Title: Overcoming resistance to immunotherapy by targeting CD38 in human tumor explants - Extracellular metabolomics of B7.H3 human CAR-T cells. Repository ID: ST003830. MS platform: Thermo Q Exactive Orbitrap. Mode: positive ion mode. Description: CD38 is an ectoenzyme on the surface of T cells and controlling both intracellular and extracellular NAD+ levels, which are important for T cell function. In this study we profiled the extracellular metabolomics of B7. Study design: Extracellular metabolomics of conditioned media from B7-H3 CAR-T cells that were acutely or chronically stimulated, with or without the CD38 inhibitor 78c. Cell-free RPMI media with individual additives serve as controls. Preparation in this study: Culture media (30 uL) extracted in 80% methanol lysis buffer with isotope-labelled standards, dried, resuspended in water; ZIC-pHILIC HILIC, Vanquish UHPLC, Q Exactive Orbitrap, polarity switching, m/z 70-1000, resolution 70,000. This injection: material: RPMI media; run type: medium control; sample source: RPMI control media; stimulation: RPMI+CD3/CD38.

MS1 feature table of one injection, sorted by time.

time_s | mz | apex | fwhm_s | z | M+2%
192 | 251.103 | 4.8e5 | 46 | - | -
192 | 261.022 | 4.8e5 | 13 | - | -
192 | 174.076 | 4.6e5 | 20 | - | -
192 | 221.111 | 4.4e5 | 17 | - | -
192 | 179.074 | 4.1e5 | 16 | - | -
192 | 284.113 | 3.6e5 | 19 | - | -
192 | 218.083 | 3.3e5 | 13 | - | -
192 | 114.037 | 3.0e5 | 8 | - | -
192 | 96.044 | 2.8e5 | 38 | - | -
192 | 253.082 | 2.7e5 | 16 | - | -
192 | 466.147 | 2.6e5 | 28 | - | -
192 | 273.091 | 2.6e5 | 12 | - | -
193 | 313.103 | 1.6e6 | 16 | 1 | 25
193 | 216.087 | 6.1e5 | 16 | - | -
193 | 296.060 | 5.7e5 | 9 | - | -
193 | 276.144 | 5.0e5 | 28 | - | -
193 | 218.066 | 3.3e5 | 13 | - | -
193 | 140.071 | 3.0e5 | 36 | - | -
193 | 344.122 | 2.9e5 | 20 | - | -
193 | 145.097 | 2.8e5 | 21 | - | -
193 | 218.103 | 2.8e5 | 31 | - | -
194 | 126.066 | 2.1e6 | 16 | - | -
194 | 528.202 | 8.9e5 | 28 | 1 | -
194 | 319.129 | 5.0e5 | 16 | - | -
194 | 216.050 | 3.8e5 | 12 | - | -
194 | 203.139 | 3.3e5 | 28 | - | -
194 | 261.061 | 2.9e5 | 16 | - | -
194 | 211.071 | 2.9e5 | 19 | - | -
194 | 200.092 | 2.9e5 | 29 | - | -
195 | 230.102 | 6.9e5 | 20 | - | -
195 | 73.076 | 5.9e5 | 10 | - | -
195 | 132.066 | 4.2e5 | 88 | - | -
195 | 165.077 | 2.9e5 | 30 | - | -
196 | 156.066 | 2.8e6 | 12 | 1 | -
196 | 270.155 | 7.6e5 | 24 | - | -
196 | 184.108 | 5.0e5 | 21 | - | -
196 | 110.060 | 3.1e5 | 19 | - | -
198 | 290.102 | 1.3e6 | 23 | 1 | -
198 | 253.128 | 1.1e6 | 25 | - | -
198 | 266.139 | 1.1e6 | 21 | 1 | -
198 | 244.154 | 7.1e5 | 23 | - | -
198 | 178.071 | 6.8e5 | 29 | - | -
198 | 198.076 | 5.2e5 | 41 | - | -
198 | 228.123 | 3.0e5 | 29 | - | -
199 | 302.123 | 6.9e5 | 21 | - | -
199 | 172.097 | 6.1e5 | 30 | - | -
199 | 142.050 | 6.0e5 | 36 | - | -
199 | 172.061 | 4.7e5 | 19 | - | -
200 | 187.072 | 1.9e6 | 14 | 1 | 58
200 | 197.104 | 1.8e6 | 14 | 1 | -
200 | 246.134 | 8.3e5 | 37 | - | -
200 | 164.067 | 4.6e5 | 22 | - | -
201 | 327.098 | 4.1e5 | 22 | - | -
202 | 450.170 | 4.4e5 | 37 | - | -
202 | 212.056 | 3.9e5 | 15 | - | -
203 | 158.093 | 5.3e5 | 108 | - | -
205 | 104.071 | 2.6e6 | 72 | - | -
205 | 187.108 | 5.1e5 | 16 | - | -
205 | 183.077 | 4.4e5 | 33 | - | -
205 | 240.087 | 3.8e5 | 16 | - | -
205 | 216.069 | 3.7e5 | 24 | - | -
206 | 217.071 | 7.0e5 | 18 | - | -
206 | 120.056 | 5.4e5 | 14 | - | -
206 | 160.133 | 4.8e5 | 19 | - | -
206 | 170.045 | 3.9e5 | 19 | - | -
206 | 130.050 | 3.6e5 | 39 | - | -
206 | 438.152 | 3.0e5 | 30 | - | -
207 | 326.125 | 2.0e6 | 11 | 1 | -
207 | 272.060 | 1.7e6 | 13 | - | -
207 | 277.016 | 6.9e5 | 11 | - | -
207 | 232.082 | 6.6e5 | 19 | - | -
207 | 430.099 | 5.1e5 | 8 | - | -
207 | 325.129 | 4.9e5 | 8 | - | -
207 | 261.121 | 4.6e5 | 35 | - | -
207 | 255.034 | 4.2e5 | 11 | - | -
207 | 271.064 | 4.0e5 | 12 | - | -
207 | 309.099 | 3.4e5 | 8 | - | -
207 | 429.103 | 2.8e5 | 9 | - | -
208 | 205.127 | 7.7e5 | 22 | - | -
208 | 281.005 | 3.0e5 | 15 | - | -
208 | 121.076 | 2.6e5 | 18 | - | -
209 | 153.066 | 6.2e5 | 18 | - | -
209 | 268.118 | 5.4e5 | 25 | - | -
210 | 343.131 | 5.2e5 | 9 | - | -
212 | 207.074 | 1.4e6 | 14 | 1 | -
212 | 233.092 | 5.5e5 | 19 | - | -
212 | 206.066 | 2.7e5 | 21 | - | -
213 | 154.061 | 9.1e5 | 16 | - | -
213 | 274.092 | 6.7e5 | 22 | - | -
213 | 286.104 | 5.8e5 | 15 | - | -
213 | 212.103 | 5.8e5 | 59 | - | -
213 | 184.133 | 4.6e5 | 18 | - | -
213 | 130.065 | 2.7e5 | 23 | - | -
214 | 167.082 | 2.4e6 | 18 | 1 | -
214 | 195.077 | 9.5e5 | 23 | - | -
214 | 169.061 | 8.7e5 | 16 | - | -
214 | 188.092 | 7.3e5 | 16 | - | -
214 | 201.087 | 6.5e5 | 15 | - | -
214 | 154.086 | 5.6e5 | 34 | - | -
214 | 129.102 | 3.3e5 | 18 | - | -
215 | 222.097 | 2.8e6 | 15 | 1 | -
215 | 289.103 | 1.6e6 | 16 | - | -
215 | 200.103 | 3.8e5 | 14 | - | -
215 | 187.080 | 2.9e5 | 14 | - | -
215 | 146.060 | 2.8e5 | 11 | - | -
216 | 245.066 | 1.8e6 | 12 | 1 | -
216 | 279.159 | 5.2e5 | 142 | - | -
216 | 328.120 | 4.8e5 | 10 | - | -
216 | 199.048 | 4.4e5 | 12 | - | -
216 | 368.138 | 3.5e5 | 33 | - | -
216 | 100.039 | 3.5e5 | 20 | - | -
216 | 245.027 | 2.9e5 | 13 | - | -
217 | 137.082 | 9.0e5 | 7 | - | -
217 | 120.045 | 8.8e5 | 19 | - | -
217 | 151.098 | 8.3e5 | 18 | - | -
217 | 137.046 | 7.1e5 | 14 | - | -
217 | 111.092 | 6.1e5 | 6 | - | -
217 | 125.082 | 6.0e5 | 19 | - | -
217 | 142.086 | 5.9e5 | 19 | - | -
217 | 109.076 | 5.3e5 | 19 | - | -
217 | 231.098 | 4.9e5 | 26 | - | -
217 | 126.103 | 4.8e5 | 13 | - | -
217 | 149.082 | 3.4e5 | 20 | - | -
217 | 245.150 | 3.3e5 | 36 | - | -
217 | 150.066 | 3.1e5 | 12 | - | -
217 | 194.092 | 2.8e5 | 36 | - | -
217 | 206.093 | 2.8e5 | 16 | - | -
217 | 362.152 | 2.6e5 | 14 | - | -
219 | 182.045 | 1.6e6 | 12 | - | -
219 | 399.128 | 4.4e5 | 22 | - | -
219 | 103.050 | 4.2e5 | 10 | - | -
219 | 269.100 | 3.6e5 | 95 | - | -
219 | 352.032 | 3.3e5 | 19 | - | -
220 | 187.060 | 3.0e6 | 13 | 1 | -
220 | 145.072 | 2.8e6 | 14 | - | -
220 | 95.060 | 1.9e6 | 13 | - | -
220 | 384.129 | 1.7e6 | 34 | - | -
220 | 169.050 | 9.9e5 | 15 | - | -
220 | 116.046 | 9.9e5 | 12 | - | -
220 | 215.066 | 7.8e5 | 12 | - | -
220 | 138.019 | 6.4e5 | 13 | - | -
220 | 102.066 | 5.8e5 | 22 | - | -
220 | 73.040 | 5.8e5 | 14 | - | -
220 | 227.055 | 3.8e5 | 14 | - | -
220 | 170.103 | 3.7e5 | 7 | - | -
221 | 283.104 | 9.7e5 | 20 | 1 | -
221 | 233.077 | 4.4e5 | 8 | - | -
222 | 195.081 | 1.2e6 | 17 | - | -
222 | 214.071 | 8.5e5 | 22 | - | -
222 | 112.112 | 5.5e5 | 71 | - | -
222 | 193.097 | 4.8e5 | 16 | - | -
223 | 171.078 | 1.8e6 | 16 | - | -
223 | 125.071 | 1.7e6 | 8 | - | -
223 | 111.055 | 1.2e6 | 38 | - | -
223 | 118.123 | 1.1e6 | 17 | - | -
223 | 137.082 | 6.8e5 | 5 | - | -
223 | 214.088 | 6.8e5 | 13 | - | -
223 | 248.058 | 3.5e5 | 9 | - | -
223 | 163.098 | 2.9e5 | 25 | - | -
223 | 226.129 | 2.6e5 | 17 | - | -
224 | 346.144 | 2.5e6 | 12 | - | -
224 | 215.103 | 1.9e6 | 36 | - | -
224 | 273.059 | 1.1e6 | 20 | - | -
224 | 118.065 | 8.1e5 | 15 | - | -
224 | 106.065 | 5.9e5 | 16 | - | -
224 | 247.144 | 4.6e5 | 16 | - | -
224 | 140.107 | 4.5e5 | 12 | - | -
224 | 376.142 | 4.2e5 | 28 | - | -
224 | 215.054 | 3.7e5 | 15 | - | -
224 | 153.068 | 2.9e5 | 7 | - | -
226 | 170.022 | 1.1e6 | 17 | - | -
226 | 275.058 | 4.0e5 | 16 | - | -
226 | 123.068 | 3.1e5 | 14 | - | -
226 | 248.076 | 2.7e5 | 14 | - | -
227 | 170.072 | 1.8e6 | 16 | - | -
227 | 307.097 | 1.4e6 | 10 | - | -
227 | 85.076 | 1.1e6 | 6 | - | -
227 | 99.055 | 9.4e5 | 14 | - | -
227 | 103.087 | 4.7e5 | 12 | - | -
227 | 125.079 | 3.4e5 | 14 | - | -
228 | 152.065 | 6.1e5 | 13 | - | -
228 | 115.039 | 5.3e5 | 16 | - | -
228 | 152.093 | 3.6e5 | 79 | - | -
229 | 168.066 | 1.9e6 | 16 | - | -
229 | 150.113 | 1.3e6 | 20 | - | -
229 | 162.055 | 1.0e6 | 13 | - | -
229 | 235.008 | 4.5e5 | 12 | - | -
229 | 113.023 | 4.2e5 | 13 | - | -
229 | 385.133 | 3.7e5 | 31 | - | -
229 | 235.137 | 3.0e5 | 35 | - | -
229 | 269.046 | 2.8e5 | 9 | - | -
230 | 124.039 | 1.5e6 | 27 | - | -
230 | 150.055 | 1.1e6 | 15 | - | -
230 | 286.071 | 6.4e5 | 24 | - | -
230 | 170.107 | 4.2e5 | 14 | - | -
231 | 125.082 | 6.0e5 | 6 | - | -
231 | 181.108 | 5.2e5 | 14 | - | -
231 | 96.044 | 3.7e5 | 13 | - | -
231 | 214.108 | 3.1e5 | 24 | - | -
231 | 312.130 | 3.0e5 | 21 | - | -
